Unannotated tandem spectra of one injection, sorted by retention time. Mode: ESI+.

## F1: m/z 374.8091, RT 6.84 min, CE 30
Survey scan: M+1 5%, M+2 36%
122.9246	100.0
206.8862	39.6
213.3056	2.6

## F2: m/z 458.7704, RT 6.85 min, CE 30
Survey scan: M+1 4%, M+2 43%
122.9246	100.0
206.8861	55.2
290.8475	6.0

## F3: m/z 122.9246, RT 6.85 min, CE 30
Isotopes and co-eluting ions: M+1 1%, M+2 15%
53.7298	99.9
64.5183	100.0

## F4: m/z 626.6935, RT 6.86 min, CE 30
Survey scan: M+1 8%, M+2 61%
122.9246	97.2
206.8861	100.0
290.8474	74.4
374.8078	2.6

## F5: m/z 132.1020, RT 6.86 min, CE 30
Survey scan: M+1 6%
86.0965	100.0
132.1018	5.3

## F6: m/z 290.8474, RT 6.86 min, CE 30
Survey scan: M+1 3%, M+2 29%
122.9247	100.0
206.8862	9.1

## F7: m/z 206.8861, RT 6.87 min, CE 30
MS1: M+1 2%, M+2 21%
122.9246	100.0

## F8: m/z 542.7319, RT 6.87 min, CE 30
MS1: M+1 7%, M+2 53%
122.9246	100.0
206.8862	73.3
290.8475	25.8

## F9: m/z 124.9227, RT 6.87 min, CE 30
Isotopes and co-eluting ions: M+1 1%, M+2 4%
50.3291	95.6
50.9285	100.0
59.3531	99.8

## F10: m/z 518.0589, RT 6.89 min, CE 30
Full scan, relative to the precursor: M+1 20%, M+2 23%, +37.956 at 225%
226.0663	1.1
242.0615	7.9
276.0491	22.4
438.1019	100.0

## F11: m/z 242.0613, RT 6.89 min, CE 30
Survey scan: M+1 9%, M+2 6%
213.8245	71.6
238.8122	8.5
242.0593	100.0

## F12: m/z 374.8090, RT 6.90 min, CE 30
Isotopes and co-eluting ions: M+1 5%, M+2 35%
122.9246	100.0
206.8862	39.1

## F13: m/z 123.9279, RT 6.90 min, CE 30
52.4688	100.0

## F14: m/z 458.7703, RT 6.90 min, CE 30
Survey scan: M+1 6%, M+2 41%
122.9246	100.0
206.8861	53.1
290.8473	6.4

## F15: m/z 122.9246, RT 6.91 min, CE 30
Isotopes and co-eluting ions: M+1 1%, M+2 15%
52.9311	76.1
58.8264	88.4
61.7744	90.2
78.8812	94.4
84.4105	76.0
90.1720	80.2
97.6248	97.2
102.6383	100.0
107.7111	94.0
114.7127	77.1

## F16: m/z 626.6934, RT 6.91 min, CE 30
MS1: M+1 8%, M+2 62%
122.9246	100.0
206.8861	82.7
290.8475	59.1
374.8093	2.7

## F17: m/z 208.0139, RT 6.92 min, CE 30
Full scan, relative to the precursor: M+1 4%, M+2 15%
86.0600	5.7
122.9246	96.0
123.9281	100.0
149.0272	4.3
208.0137	23.4

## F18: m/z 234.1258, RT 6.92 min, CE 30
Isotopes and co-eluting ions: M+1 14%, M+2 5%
65.9332	14.7
65.9574	12.9
170.0993	56.3
234.1256	100.0

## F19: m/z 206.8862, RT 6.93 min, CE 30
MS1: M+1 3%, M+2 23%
122.9247	100.0

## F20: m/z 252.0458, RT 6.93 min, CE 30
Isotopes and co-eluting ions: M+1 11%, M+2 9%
72.0807	9.1
147.0061	8.6
205.0558	8.2
212.7975	100.0

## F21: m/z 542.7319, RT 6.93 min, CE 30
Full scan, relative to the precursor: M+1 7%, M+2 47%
122.9246	100.0
206.8861	75.3
290.8475	24.2

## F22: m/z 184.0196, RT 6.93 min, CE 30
101.0137	61.2
184.0197	100.0

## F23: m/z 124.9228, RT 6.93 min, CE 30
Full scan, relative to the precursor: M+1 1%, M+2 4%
55.2297	100.0
60.9965	85.3
80.7619	90.0
89.7763	91.4

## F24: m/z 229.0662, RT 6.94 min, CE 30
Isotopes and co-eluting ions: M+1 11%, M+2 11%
61.4087	5.8
75.2362	5.5
91.6453	6.5
128.5790	5.3
136.2059	5.3
183.9448	6.4
217.5038	26.8
229.0661	100.0

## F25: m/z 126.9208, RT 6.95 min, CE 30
55.5668	98.2
59.5466	89.0
68.5913	93.2
84.3174	100.0

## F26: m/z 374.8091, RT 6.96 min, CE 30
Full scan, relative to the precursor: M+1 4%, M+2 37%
122.9246	100.0
206.8862	43.8
290.8476	1.2

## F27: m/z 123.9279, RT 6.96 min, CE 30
76.7972	74.2
90.9563	92.3
106.3123	100.0
115.8168	82.3

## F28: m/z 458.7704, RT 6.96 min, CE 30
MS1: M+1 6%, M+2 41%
122.9246	100.0
206.8861	57.6
290.8475	5.8

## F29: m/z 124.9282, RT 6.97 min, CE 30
51.1402	83.0
62.4356	97.3
98.1904	100.0
116.5110	96.0

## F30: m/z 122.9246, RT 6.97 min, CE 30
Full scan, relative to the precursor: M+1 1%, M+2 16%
71.3517	93.7
71.7696	99.1
74.8909	100.0

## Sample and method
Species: Arabidopsis thaliana
Acquired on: Thermo Q Exactive HF hybrid Orbitrap
Material: plant tissue
Method: HILIC amide, positive mode
Title: Arabidopsis Nit1 knockout metabolomics
Accession: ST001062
